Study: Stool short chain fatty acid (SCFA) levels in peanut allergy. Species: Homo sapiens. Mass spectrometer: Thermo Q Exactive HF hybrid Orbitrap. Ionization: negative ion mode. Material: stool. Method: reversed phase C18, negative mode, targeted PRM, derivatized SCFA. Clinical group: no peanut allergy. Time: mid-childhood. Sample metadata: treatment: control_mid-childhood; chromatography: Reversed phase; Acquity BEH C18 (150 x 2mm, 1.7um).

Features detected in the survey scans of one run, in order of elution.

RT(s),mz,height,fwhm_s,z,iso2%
613,356.0234,7.5e3,2,-,-
614,161.0348,1.7e4,4,-,-
614,228.9027,1.0e4,18,-,-
614,374.0140,9.9e3,14,-,-
614,205.0866,8.1e3,5,-,-
614,257.0218,8.9e3,7,-,-
614,281.0419,8.3e3,4,-,-
614,242.9894,8.2e3,14,-,-
614,224.9790,8.0e3,3,-,-
614,413.0420,7.9e3,2,-,-
614,235.9925,7.3e3,1,-,-
614,342.0077,7.2e3,2,-,-
614,375.2391,9.2e3,1,-,-
614,342.9833,8.5e3,2,-,-
614,396.9943,8.1e3,3,-,-
615,308.9163,9.6e3,18,-,-
615,166.9261,8.6e3,5,-,-
615,163.9405,8.9e3,2,-,-
615,346.9976,7.3e3,2,-,-
615,172.8295,6.2e3,3,-,-
615,349.0494,9.9e3,11,-,-
615,406.0204,7.6e3,2,-,-
615,217.9626,1.6e4,3,-,-
615,318.0924,1.5e4,3,-,-
615,409.0507,9.3e3,15,-,-
615,286.9924,8.4e3,8,-,-
615,368.8898,8.3e3,7,-,-
616,257.0252,8.0e3,2,-,-
616,312.9897,1.0e4,5,-,-
616,407.0350,8.7e3,1,-,-
616,193.9262,7.9e3,8,-,-
616,282.9538,7.9e3,4,-,-
616,248.9793,7.8e3,3,-,-
616,361.0495,7.5e3,2,-,-
616,166.0501,2.4e4,12,-,-
616,309.0176,1.3e4,8,-,-
616,308.1254,1.0e4,2,-,-
616,242.8745,7.5e3,3,-,-
616,232.9851,7.3e3,2,-,-
617,197.0026,1.9e4,14,-,-
617,198.9223,1.0e4,25,-,-
617,166.0137,9.2e3,20,-,-
617,313.0321,9.0e3,6,-,-
617,287.9056,8.9e3,3,-,-
617,153.8676,7.3e3,2,-,-
617,160.8918,8.0e3,1,-,-
617,187.8882,8.0e3,3,-,-
617,180.9911,8.0e3,4,-,-
617,323.1151,1.8e4,3,-,-
617,164.9279,1.1e4,3,-,-
617,475.0223,7.0e3,3,-,-
618,212.9967,1.2e4,20,-,-
618,329.0227,8.1e3,2,-,-
618,251.0147,9.5e3,2,-,-
618,394.9761,9.3e3,6,-,-
618,293.0225,8.2e3,9,-,-
618,217.0090,6.2e3,2,-,-
618,234.9834,1.2e4,45,-,-
618,281.0419,9.4e3,7,-,-
618,253.1445,8.2e3,2,-,-
618,393.0559,7.5e3,4,-,-
618,174.9979,1.2e4,7,-,-
618,324.9891,1.1e4,2,-,-
618,271.0376,1.1e4,16,-,-
618,372.9942,1.0e4,10,-,-
618,415.0013,9.6e3,15,-,-
618,392.9994,8.3e3,3,-,-
619,199.0016,7.6e3,3,-,-
619,407.0350,6.9e3,3,-,-
619,407.0148,8.9e3,3,-,-
619,368.8899,8.8e3,5,-,-
619,327.9740,8.4e3,2,-,-
619,251.0925,7.6e3,5,-,-
619,377.0444,9.7e3,41,-,-
619,274.0203,8.3e3,2,-,-
619,152.9960,8.0e3,8,-,-
619,279.0262,7.9e3,3,-,-
619,463.0029,7.0e3,3,-,-
620,229.8741,9.7e3,27,-,-
620,499.0039,9.3e3,5,-,-
620,248.9992,8.1e3,4,-,-
620,361.0135,8.0e3,3,-,-
620,447.0096,7.8e3,3,-,-
620,185.0271,7.2e3,3,-,-
620,173.1176,1.9e4,6,-,-
620,286.9761,1.7e4,22,-,-
620,199.1335,1.3e4,12,-,-
620,424.0110,9.3e3,8,-,-
620,217.8537,7.5e3,3,-,-
620,471.0092,7.1e3,2,-,-
621,155.8732,7.7e3,2,-,-
621,409.0305,9.2e3,8,-,-
621,327.0277,8.2e3,6,-,-
621,153.8676,8.6e3,3,-,-
621,204.9889,8.6e3,3,-,-
621,196.9464,8.3e3,4,-,-
621,375.8780,7.5e3,5,-,-
622,188.8870,8.6e3,4,-,-
622,407.0151,7.6e3,3,-,-
622,257.0253,7.6e3,2,-,-
622,217.1442,2.4e4,7,-,-
622,306.9865,1.4e4,11,-,-
622,315.0639,1.0e4,8,-,-
622,228.9027,8.4e3,8,-,-
622,166.9260,7.7e3,3,-,-
622,180.9229,8.3e3,1,-,-
622,299.0118,8.1e3,11,-,-
622,449.0433,7.1e3,2,-,-
623,312.9924,8.9e3,3,-,-
623,230.9881,8.9e3,6,-,-
623,239.0144,8.5e3,24,-,-
623,304.9160,8.4e3,10,-,-
623,329.0432,9.6e3,29,-,-
623,186.9982,8.8e3,4,-,-
623,405.0007,8.4e3,2,-,-
623,471.0097,7.9e3,4,-,-
623,216.9369,7.5e3,3,-,-
623,289.0080,6.6e3,2,-,-
623,327.9740,7.9e3,2,-,-
623,159.8930,7.8e3,6,-,-
623,305.0073,2.3e4,15,-,-
623,245.0013,1.5e4,21,-,-
623,260.9802,8.0e3,2,-,-
623,234.9117,7.7e3,3,-,-
623,172.8295,7.1e3,4,-,-
624,356.9794,1.0e4,18,-,-
624,329.0227,8.7e3,1,-,-
624,248.9997,8.4e3,5,-,-
624,293.0029,1.0e4,10,-,-
624,271.0376,9.7e3,10,-,-
624,232.9349,8.3e3,9,-,-
624,227.0108,7.6e3,3,-,-
624,312.9903,8.3e3,7,-,-
624,361.0495,7.7e3,2,-,-
624,208.9839,6.9e3,2,-,-
625,409.0505,9.2e3,8,-,-
625,406.0205,7.1e3,2,-,-
625,219.0083,6.4e3,2,-,-
625,207.0046,1.0e4,10,-,-
625,313.0322,9.4e3,4,-,-
625,331.0384,8.2e3,1,-,-
625,481.0301,8.1e3,3,-,-
625,322.9773,1.1e4,7,-,-
625,434.9912,1.0e4,10,-,-
626,352.9883,1.1e4,25,-,-
626,243.9469,7.6e3,4,-,-
626,235.9910,1.8e4,7,-,-
626,251.0147,9.6e3,10,-,-
626,203.0132,9.5e3,5,-,-
626,327.0279,7.5e3,2,-,-
626,463.0391,6.7e3,3,-,-
626,334.1208,2.3e4,4,-,-
626,193.9262,8.5e3,9,-,-
626,459.0115,8.3e3,4,-,-
627,405.0008,6.9e3,2,-,-
627,166.9260,1.0e4,2,-,-
627,298.0013,8.4e3,3,-,-
627,350.8585,7.6e3,7,-,-
627,236.9790,7.4e3,3,-,-
627,229.9008,7.4e3,3,-,-
627,287.9056,6.6e3,3,-,-
628,429.0006,1.1e4,37,-,-
628,456.9942,6.6e3,4,-,-
628,235.8620,1.7e4,7,-,-
628,296.8904,8.8e3,17,-,-
628,265.8901,8.4e3,5,-,-
628,270.9812,7.6e3,3,-,-
628,324.0170,6.4e3,3,-,-
628,212.9976,1.1e4,12,-,-
628,174.9975,1.0e4,4,-,-
628,214.9934,7.9e3,7,-,-
628,285.0368,7.5e3,2,-,-
628,469.0138,7.4e3,2,-,-
629,342.9835,9.1e3,3,-,-
629,232.9349,7.8e3,6,-,-
629,471.0093,7.3e3,3,-,-
629,153.8677,7.2e3,3,-,-
629,217.8537,6.9e3,2,-,-
629,327.9740,9.7e3,5,-,-
629,164.9279,9.3e3,2,-,-
629,459.0476,9.0e3,7,-,-
629,360.9933,8.7e3,3,-,-
629,311.8336,1.2e4,17,-,-
629,443.0525,8.0e3,2,-,-
629,318.8751,7.8e3,3,-,-
629,458.9894,8.3e3,3,-,-
629,261.0160,7.3e3,4,-,-
630,279.0264,9.0e3,6,-,-
630,185.0271,7.9e3,3,-,-
630,396.9945,7.3e3,7,-,-
630,234.9339,7.0e3,3,-,-
630,273.9185,8.8e3,10,-,-
630,169.0074,7.4e3,1,-,-
630,160.8918,7.3e3,4,-,-
630,481.0295,6.8e3,2,-,-
630,211.0184,1.0e4,15,-,-
630,230.9087,6.5e3,2,-,-
630,442.8942,9.8e3,19,-,-
630,379.0041,8.9e3,4,-,-
630,331.0385,8.4e3,5,-,-
630,229.9008,8.4e3,5,-,-
630,459.0277,7.7e3,7,-,-
630,407.0350,7.6e3,3,-,-
631,188.8871,7.4e3,2,-,-
631,219.0448,8.4e3,2,-,-
631,155.8732,8.4e3,3,-,-
631,359.0339,7.0e3,3,-,-
631,228.9026,7.0e3,2,-,-
631,344.0068,1.2e4,9,-,-
631,289.1059,1.1e4,4,-,-
631,285.0368,1.1e4,2,-,-
631,366.9837,1.1e4,4,-,-
631,467.0339,9.9e3,14,-,-
631,166.0137,9.5e3,2,-,-
631,248.9995,9.4e3,4,-,-
632,221.1181,9.1e3,3,-,-
632,443.8657,7.7e3,4,-,-
632,396.9945,7.3e3,3,-,-
632,286.9922,7.1e3,2,-,-
632,327.0079,1.4e4,31,-,-
632,499.0040,9.7e3,4,-,-
632,329.0228,9.7e3,8,-,-
632,153.8677,9.3e3,5,-,-
632,457.0320,9.0e3,12,-,-
632,251.0147,8.6e3,3,-,-
632,413.0416,7.2e3,2,-,-
632,164.9280,1.0e4,2,-,-
633,235.9905,1.8e4,9,-,-
633,360.9934,8.5e3,2,-,-
633,241.8920,8.2e3,10,-,-
633,481.0293,8.1e3,3,-,-
633,361.0122,8.0e3,2,-,-
633,331.0588,7.6e3,5,-,-
633,322.8870,7.0e3,4,-,-
633,306.9824,7.0e3,1,-,-
633,327.9741,7.6e3,3,-,-
633,217.0091,8.8e3,2,-,-
633,312.8365,8.4e3,2,-,-
633,331.0385,8.2e3,2,-,-
633,166.0137,8.0e3,4,-,-
633,381.0358,7.1e3,2,-,-
634,362.9700,8.8e3,4,-,-
634,220.9841,2.0e4,6,-,-
634,248.9792,1.0e4,5,-,-
634,166.9261,9.7e3,3,-,-
634,361.0494,8.7e3,7,-,-
634,267.9089,6.4e3,2,-,-
634,475.0225,1.3e4,37,-,-
634,190.9483,1.1e4,5,-,-
634,174.9978,8.1e3,3,-,-
634,368.8899,1.0e4,18,-,-
634,212.9965,8.9e3,3,-,-
635,270.0887,1.6e4,3,-,-
635,306.9821,9.0e3,2,-,-
635,499.0038,8.0e3,5,-,-
635,305.1185,1.5e4,2,-,-
635,180.9228,9.4e3,10,-,-
635,406.0205,7.9e3,8,-,-
636,290.1975,1.8e4,9,-,-
636,195.0045,1.2e4,7,-,-
636,212.9977,8.3e3,2,-,-
636,178.9931,2.2e4,9,-,-
636,379.0042,1.0e4,5,-,-
636,366.9837,9.4e3,2,-,-
636,365.0605,8.8e3,3,-,-
636,163.9405,8.7e3,2,-,-
637,322.9976,9.1e3,8,-,-
637,425.0058,8.5e3,5,-,-
637,327.9741,8.3e3,3,-,-
637,264.9346,7.1e3,2,-,-
637,329.0227,1.1e4,5,-,-
637,193.9262,9.2e3,4,-,-
637,235.8611,1.8e4,4,-,-
637,258.9810,1.3e4,21,-,-
637,174.9980,1.3e4,2,-,-
637,306.9987,1.2e4,10,-,-
637,285.0368,8.8e3,6,-,-
637,493.0132,8.6e3,9,-,-
637,203.0133,7.9e3,4,-,-
637,271.0376,7.7e3,3,-,-
637,465.0543,9.0e3,12,-,-
637,368.9790,8.5e3,2,-,-
637,421.0314,7.7e3,1,-,-
638,367.0598,1.0e4,36,-,-
638,327.0279,9.5e3,10,-,-
638,397.0503,8.9e3,2,-,-
638,273.9185,8.3e3,7,-,-
638,214.9933,6.8e3,2,-,-
638,409.0507,9.4e3,8,-,-
638,279.0263,9.0e3,3,-,-
638,443.0524,8.8e3,2,-,-
638,289.0077,8.8e3,6,-,-
638,251.0312,8.0e3,4,-,-
638,313.0322,8.0e3,3,-,-
639,295.0215,1.2e4,42,-,-
639,164.9280,1.0e4,2,-,-
639,381.0360,8.7e3,3,-,-
639,352.9884,8.3e3,5,-,-
639,187.0182,7.9e3,2,-,-
639,153.8677,7.9e3,3,-,-
639,451.0228,7.4e3,1,-,-
639,407.0350,6.6e3,2,-,-
639,385.0139,1.4e4,2,-,-
639,198.9223,1.1e4,10,-,-
639,223.9018,1.1e4,13,-,-
639,229.8742,9.3e3,12,-,-
639,366.9836,8.5e3,1,-,-
639,281.0057,1.4e4,8,-,-
639,212.9953,8.1e3,3,-,-
639,235.8632,1.2e4,3,-,-
639,311.8337,8.3e3,11,-,-
639,269.0020,7.5e3,2,-,-
640,301.0277,8.4e3,6,-,-
640,281.0419,8.0e3,2,-,-
640,392.0048,8.6e3,2,-,-
640,442.8943,8.4e3,10,-,-
640,457.0320,8.0e3,6,-,-
640,396.8914,1.0e4,7,-,-
641,361.0496,7.9e3,3,-,-
641,403.2340,1.3e4,2,-,-
641,319.0802,1.1e4,3,-,-
641,356.9795,1.0e4,5,-,-
641,323.0334,9.8e3,12,-,-
641,166.0137,9.3e3,4,-,-
641,372.9744,8.9e3,2,-,-
641,166.9260,7.4e3,3,-,-
641,218.0568,1.3e4,2,-,-
641,308.9164,1.1e4,14,-,-
641,232.9348,8.9e3,3,-,-
642,255.1512,1.5e4,3,-,-
642,237.9246,1.1e4,9,-,-
642,228.9027,9.9e3,13,-,-
642,247.0199,9.5e3,15,-,-
642,305.2159,9.3e3,3,-,-
642,251.0312,7.7e3,2,-,-
642,293.0030,1.2e4,11,-,-
642,224.9955,7.5e3,3,-,-
643,229.1444,2.0e4,3,-,-
643,212.9962,8.0e3,2,-,-
643,160.8918,8.6e3,3,-,-
643,361.0495,8.5e3,3,-,-
643,422.1838,2.5e4,2,-,-
643,463.0390,1.1e4,6,-,-
643,262.8514,8.3e3,4,-,-
643,461.0244,8.0e3,4,-,-
644,164.0457,8.0e3,3,-,-
644,365.0605,7.6e3,3,-,-
644,366.9837,8.8e3,4,-,-
644,315.1814,1.9e4,2,-,-
644,477.0181,1.1e4,25,-,-
644,424.0111,1.0e4,25,-,-
645,342.9836,1.6e4,16,-,-
645,425.0058,1.1e4,4,-,-
645,409.0506,9.8e3,6,-,-
645,296.8904,9.7e3,23,-,-
645,234.9835,8.0e3,3,-,-
645,153.8677,7.8e3,3,-,-
645,214.9934,2.6e4,10,-,-
645,436.1014,1.5e4,3,-,-
645,174.9980,1.2e4,10,-,-
645,230.9885,9.4e3,6,-,-
645,289.0079,9.1e3,3,-,-
645,187.0182,7.0e3,4,-,-
645,292.0108,1.2e4,12,-,-
645,180.9229,7.5e3,2,-,-
645,279.0263,7.3e3,4,-,-
646,324.9889,1.1e4,6,-,-
646,227.0109,1.0e4,8,-,-
646,446.9062,9.5e3,25,-,-
646,287.1219,8.9e3,5,-,-
646,301.0279,8.8e3,2,-,-
646,399.0462,8.4e3,3,-,-
646,375.0287,8.2e3,5,-,-
646,282.9812,1.2e4,4,-,-
646,162.9980,8.8e3,9,-,-
646,345.0385,9.0e3,3,-,-
646,235.8606,1.7e4,6,-,-
647,236.9790,1.2e4,4,-,-
647,264.9346,9.6e3,3,-,-
647,185.0271,8.8e3,3,-,-
647,241.8920,8.0e3,2,-,-
647,466.9976,1.1e4,48,-,-
647,254.9897,1.0e4,13,-,-
647,260.0045,1.0e4,9,-,-
647,248.9962,9.8e3,8,-,-
647,186.9982,8.5e3,8,-,-
647,304.9149,8.4e3,3,-,-
648,483.3331,1.5e4,2,-,-
648,241.9937,1.2e4,3,-,-
648,262.8513,1.0e4,13,-,-
648,361.0495,9.2e3,5,-,-
648,331.0588,8.6e3,7,-,-
648,311.8336,7.8e3,4,-,-
648,330.8994,7.4e3,2,-,-
648,282.9497,7.2e3,3,-,-
648,490.9958,9.7e3,5,-,-
648,298.0013,9.5e3,5,-,-
648,305.2158,7.5e3,3,-,-
649,279.9548,1.0e4,15,-,-
649,343.0797,8.7e3,2,-,-
